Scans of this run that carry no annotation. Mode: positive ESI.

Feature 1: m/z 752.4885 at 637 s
peak_mz;relative abundance
752.487;100
166.091;7
133.086;6
177.112;5
377.218;4
144.073;4
333.187;4
331.171;4
221.140;3

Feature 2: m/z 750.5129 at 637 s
peak_mz;relative abundance
144.075;100
166.091;94
177.111;70
133.086;70
254.142;45
188.101;43
377.212;38
333.190;30
232.131;29

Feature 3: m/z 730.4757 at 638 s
peak_mz;relative abundance
730.475;100
144.078;7
177.113;5
133.087;4
166.093;4
377.213;3
232.129;3
276.153;2
289.163;2
188.107;2

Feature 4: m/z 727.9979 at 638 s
peak_mz;relative abundance
133.086;100
144.079;90
166.089;88
177.112;85
188.102;51
377.214;43
421.241;35
333.190;34
210.117;30
221.137;30
391.191;25
701.412;23
146.093;23
134.091;22
127.149;21
567.304;20
501.339;19

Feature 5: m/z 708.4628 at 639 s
peak_mz;relative abundance
708.462;100
133.086;10
166.091;5
144.078;4
178.117;3
177.112;2
377.207;2
289.169;2

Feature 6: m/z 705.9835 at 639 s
peak_mz;relative abundance
133.087;100
144.077;76
166.089;68
333.186;68
177.115;67
188.105;58
377.214;42
399.274;39
232.128;36
131.068;30
199.123;26
421.244;25
221.140;22
155.100;21
347.169;21
419.228;20

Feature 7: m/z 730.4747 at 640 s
peak_mz;relative abundance
730.478;100
133.086;15
177.111;11
166.089;9
188.104;6
377.225;6
144.079;6

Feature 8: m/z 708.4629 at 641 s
peak_mz;relative abundance
708.462;100
144.076;8
188.102;5
133.088;4
333.187;4
377.220;3
177.112;3
166.089;3
421.243;3
336.246;2
701.400;2

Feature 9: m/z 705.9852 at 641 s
peak_mz;relative abundance
133.086;100
177.112;81
377.208;51
221.136;50
144.078;47
166.091;38
188.104;36
232.133;24
331.176;23
276.156;21

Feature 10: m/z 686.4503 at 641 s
peak_mz;relative abundance
686.449;100
177.113;7
166.090;5
144.077;5
133.087;4
188.107;4
377.217;3
199.099;3
221.141;2
507.283;2
543.390;2
333.186;2
463.235;2

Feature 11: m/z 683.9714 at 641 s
peak_mz;relative abundance
133.087;100
144.077;71
221.139;66
166.091;60
177.113;48
333.185;43
377.214;37
188.102;37
210.118;33
375.200;29
289.162;26
422.243;22
232.132;19
309.197;19
421.239;19
639.349;18
569.304;17
465.255;17
183.213;16
253.298;16

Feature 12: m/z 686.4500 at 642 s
peak_mz;relative abundance
686.451;100
133.087;5
144.078;4
377.214;3
177.112;3
166.089;3
421.245;3
188.102;2
210.119;2
333.184;2
471.329;1
463.244;1
221.142;1
455.339;1
457.316;1
199.097;1

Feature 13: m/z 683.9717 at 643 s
peak_mz;relative abundance
133.088;100
177.114;82
144.077;78
166.091;55
421.244;48
377.214;39
221.140;29
210.119;28
188.101;26
333.189;22
336.259;18
385.370;18
569.318;18
657.369;17
558.427;17
175.106;17
455.344;16
199.095;16

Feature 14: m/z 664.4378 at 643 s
peak_mz;relative abundance
664.436;100
133.086;5
144.076;4
421.238;4
166.089;4
134.092;3
377.214;3
188.104;3
177.116;3
333.191;3
221.141;3
471.332;2

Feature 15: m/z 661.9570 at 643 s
peak_mz;relative abundance
166.091;100
144.079;77
133.088;75
177.113;69
188.102;58
221.141;44
377.216;38
421.235;28
289.163;25
471.327;21
336.262;18
658.366;17
178.116;17
333.192;17
341.332;16
375.206;16
287.152;16
117.092;15
499.363;15
657.364;15
183.210;15

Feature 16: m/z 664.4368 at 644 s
peak_mz;relative abundance
664.437;100
166.090;5
188.105;4
144.078;4
333.188;4
177.113;3
133.088;3
221.139;2
232.128;1
210.116;1
305.159;1
661.955;1
265.162;1
421.227;1
122.069;1
657.363;1
377.213;1
613.338;1
178.120;1
639.365;1
331.171;1
557.393;1

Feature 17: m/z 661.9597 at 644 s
peak_mz;relative abundance
133.088;100
177.113;87
144.077;67
166.091;49
188.104;39
377.212;38
221.141;29
333.186;26
117.093;25
421.239;22
134.089;21
471.328;18
254.144;17
265.164;17
378.225;15
658.362;15
210.115;14
419.227;14
375.196;14
289.156;14
659.466;14
155.098;13

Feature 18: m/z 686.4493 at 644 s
peak_mz;relative abundance
686.450;100
166.089;10
177.111;9
133.087;6
221.136;5

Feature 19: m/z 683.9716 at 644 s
peak_mz;relative abundance
133.085;100
166.091;78
177.109;71
377.208;58
144.079;48
232.136;48
643.427;41
421.249;40

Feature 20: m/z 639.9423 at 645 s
peak_mz;relative abundance
177.112;100
144.077;90
133.087;89
166.090;73
421.241;47
221.138;41
210.116;35
377.211;32
265.160;21
188.104;20
465.266;20
232.127;20
155.102;18
375.202;18

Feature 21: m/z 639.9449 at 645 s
peak_mz;relative abundance
177.113;100
144.078;90
133.087;72
166.091;56
377.213;38
188.102;37
421.237;37
333.189;30
378.223;23
199.091;20
221.139;19
265.168;19
134.091;18
124.081;18
569.314;15
169.196;14
419.225;14
155.102;14
501.346;14
523.270;13
178.118;13
507.279;13

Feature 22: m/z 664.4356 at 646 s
peak_mz;relative abundance
664.436;100
144.079;7
133.086;6
177.113;5
377.217;3
441.324;3
166.091;3
134.089;2
613.334;2

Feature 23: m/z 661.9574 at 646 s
peak_mz;relative abundance
144.076;100
177.113;91
166.092;87
133.086;83
659.467;56
232.130;49
333.181;47
421.240;47
499.364;41

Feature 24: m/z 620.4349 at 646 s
peak_mz;relative abundance
177.113;100
133.086;97
144.077;83
166.091;65
421.244;45
221.136;43

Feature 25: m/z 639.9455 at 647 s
peak_mz;relative abundance
133.086;100
166.089;85
144.078;77
177.113;68
377.215;41
188.103;40
221.140;35
421.236;33
613.343;33
485.351;28
551.316;25
471.330;23
210.115;22
131.070;22
232.128;21
333.186;21
569.300;19
469.346;19
155.100;18
124.078;17
435.214;16

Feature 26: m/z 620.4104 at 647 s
peak_mz;relative abundance
620.410;100
177.114;5
144.076;5
133.086;4
166.090;3
377.215;3
525.291;2
188.101;2
529.367;2
333.185;2
421.251;2
613.339;1
375.200;1
221.138;1
569.317;1
232.130;1
378.218;1
419.223;1
287.148;1
501.343;1

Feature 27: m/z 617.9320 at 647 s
peak_mz;relative abundance
177.112;100
133.087;99
615.438;62
166.090;58
144.077;50
188.104;49
421.239;48
377.215;40
333.187;38
221.142;27
232.132;24
378.223;23
419.227;23
375.196;22
155.098;22
499.370;21
197.223;19
613.335;19
441.326;19
175.096;18
178.113;18
353.217;18

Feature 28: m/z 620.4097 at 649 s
peak_mz;relative abundance
620.411;100
144.076;5
133.087;5
177.112;4
421.241;3
166.090;3
333.185;1
377.210;1
375.203;1
188.104;1
557.409;1
178.118;1
117.089;1
221.142;1
419.226;1
199.097;1
613.330;1
210.113;1
232.130;1
501.339;1
469.356;1
485.336;1

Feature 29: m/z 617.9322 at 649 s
peak_mz;relative abundance
177.112;100
133.087;95
144.077;71
166.090;54
377.217;45
188.102;36
333.185;33
613.335;25
615.439;21
421.239;18
221.140;18
210.117;17
551.307;17
265.163;17
485.349;16
422.237;16
178.116;15
515.352;15
334.192;14
232.123;13
289.166;13
117.092;13

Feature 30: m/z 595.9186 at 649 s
peak_mz;relative abundance
177.114;100
133.086;82
144.078;81
166.089;78
421.236;40
188.101;39
210.118;33
377.210;31
378.214;30
124.081;27
333.186;26
569.316;24
485.341;23
513.383;22
117.092;18
289.163;18
472.345;16
413.288;16
265.169;16
443.290;15
102.066;15
199.097;14

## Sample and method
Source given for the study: Homo sapiens
Acquired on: maXis
Run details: material: child mattress dust; health: asthma
Study: Mattress Dust
